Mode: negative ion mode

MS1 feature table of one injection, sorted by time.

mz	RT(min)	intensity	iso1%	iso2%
216.857	15.08	4.5e1	-	-
742.477	15.08	4.1e1	-	-
276.784	15.08	1.7e1	-	-
342.845	15.08	9.0e0	-	-
766.591	15.09	1.2e1	-	-
686.496	15.10	4.3e1	-	-
374.718	15.10	2.0e1	-	-
217.860	15.11	1.7e1	-	-
125.932	15.12	5.4e1	-	-
743.482	15.12	3.8e1	-	-
274.793	15.12	3.2e1	-	-
742.487	15.13	4.2e1	-	-
713.185	15.13	2.6e1	-	-
145.930	15.13	1.7e1	-	-
682.453	15.15	2.2e1	-	-
134.898	15.15	2.5e1	-	-
966.790	15.15	2.5e1	-	-
915.664	15.15	1.3e1	-	-
683.517	15.16	2.4e1	-	-
714.188	15.16	1.5e1	-	-
707.480	15.18	4.7e1	-	-
272.794	15.18	2.0e1	-	-
137.015	15.18	1.0e1	-	-
686.484	15.19	4.5e1	-	-
101.934	15.19	4.1e1	-	-
451.343	15.19	2.8e1	-	-
174.870	15.20	3.8e1	-	-
118.931	15.20	3.3e1	-	-
141.928	15.20	1.3e1	-	-
114.937	15.20	5.8e1	-	-
669.516	15.20	3.0e1	-	-
815.520	15.20	2.8e1	-	-
713.195	15.20	1.9e1	-	-
1105.850	15.20	1.9e1	-	-
980.801	15.20	1.8e1	-	-
190.864	15.21	1.5e1	-	-
476.195	15.21	1.4e1	-	-
925.222	15.22	2.6e1	-	-
713.176	15.22	2.5e1	-	-
278.795	15.22	9.1e0	-	-
283.789	15.23	1.8e1	-	-
189.860	15.23	1.6e1	-	-
965.810	15.24	4.3e1	-	-
465.346	15.24	3.9e1	-	-
698.494	15.24	1.6e1	-	-
284.799	15.24	1.1e1	-	-
214.865	15.25	1.7e1	-	-
712.479	15.26	2.1e1	-	-
374.715	15.26	2.0e1	-	-
901.660	15.26	1.0e1	-	-
451.329	15.26	3.8e1	-	-
437.347	15.26	2.1e1	-	-
980.768	15.26	1.3e1	-	-
485.284	15.28	4.1e1	-	-
805.631	15.28	2.7e1	-	-
184.868	15.29	2.8e1	-	-
731.453	15.29	1.3e1	-	-
966.803	15.30	4.0e1	-	-
134.898	15.30	2.7e1	-	-
669.486	15.30	2.6e1	-	-
241.802	15.30	1.6e1	-	-
764.561	15.30	1.6e1	-	-
686.489	15.31	4.8e1	-	-
682.451	15.31	3.4e1	-	-
462.117	15.31	3.3e1	-	-
697.504	15.31	2.8e1	-	-
707.471	15.31	5.8e1	-	-
293.184	15.31	3.4e1	-	-
172.865	15.31	1.3e1	-	-
276.789	15.33	2.4e1	-	-
299.789	15.33	2.2e1	-	-
176.861	15.33	1.4e1	-	-
683.484	15.34	3.0e1	-	-
376.716	15.34	1.6e1	-	-
118.929	15.35	3.4e1	-	-
184.865	15.35	2.4e1	-	-
743.481	15.36	3.3e1	-	-
223.032	15.36	2.8e1	-	-
283.787	15.36	2.1e1	-	-
711.500	15.37	4.5e1	-	-
325.185	15.38	5.2e1	-	-
197.865	15.38	2.3e1	-	-
290.790	15.38	1.6e1	-	-
278.794	15.38	1.5e1	-	-
713.170	15.39	3.0e1	-	-
926.238	15.39	2.3e1	-	-
174.869	15.40	4.1e1	-	-
815.487	15.41	3.1e1	-	-
126.933	15.41	1.2e1	-	-
274.792	15.42	4.4e1	-	-
276.795	15.42	2.6e1	-	-
457.326	15.42	2.2e1	-	-
697.496	15.43	3.3e1	-	-
376.711	15.44	2.1e1	-	-
466.346	15.44	1.4e1	-	-
101.935	15.45	5.3e1	-	-
113.928	15.45	4.2e1	-	-
374.726	15.45	2.4e1	-	-
263.172	15.45	1.2e1	-	-
742.472	15.46	3.3e1	-	-
